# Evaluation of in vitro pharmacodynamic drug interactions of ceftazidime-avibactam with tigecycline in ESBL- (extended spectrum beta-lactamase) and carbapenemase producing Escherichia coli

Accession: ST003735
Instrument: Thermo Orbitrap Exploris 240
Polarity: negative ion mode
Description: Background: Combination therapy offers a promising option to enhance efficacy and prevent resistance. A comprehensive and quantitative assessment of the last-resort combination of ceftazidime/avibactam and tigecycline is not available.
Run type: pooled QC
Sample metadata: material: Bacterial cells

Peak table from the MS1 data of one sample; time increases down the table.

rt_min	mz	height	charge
14.70	141.0171	1.7e6	-
14.70	146.9662	8.6e5	-
14.70	233.1217	3.2e5	-
14.70	325.0840	2.2e5	1
14.70	209.0772	1.0e5	-
14.71	319.0638	1.0e5	-
14.72	83.0252	4.5e5	-
14.73	61.0182	1.9e6	-
14.73	106.0412	1.8e5	-
14.78	156.9911	3.6e5	-
14.80	141.0171	1.8e6	-
14.80	346.0273	7.7e4	-
14.81	61.0182	1.9e6	-
14.82	155.0020	7.1e5	-
14.82	402.9957	2.5e5	1
14.82	630.1038	8.5e4	2
14.83	579.0273	8.9e5	1
14.83	289.0102	1.5e5	2
14.83	601.0094	1.4e5	1
14.84	638.9652	8.0e4	1
14.84	300.0012	8.0e4	2
14.86	83.0252	4.5e5	-
14.87	106.0412	2.6e5	-
14.88	355.9786	9.1e4	1
14.89	116.9287	4.0e5	-
14.89	156.9911	3.3e5	-
14.91	146.9662	7.4e5	-
14.93	141.0171	1.8e6	-
14.93	133.0144	1.5e6	-
14.95	146.9662	6.3e5	-
14.97	61.0182	2.0e6	-
14.97	60.0197	7.8e4	-
14.99	156.9911	3.3e5	-
14.99	179.0384	1.7e5	1
15.01	313.9313	2.9e5	-
15.02	133.0144	1.6e6	-
15.02	155.0020	7.2e5	-
15.03	156.9911	3.2e5	-
15.04	83.0252	5.1e5	-
15.04	156.9910	3.3e5	-
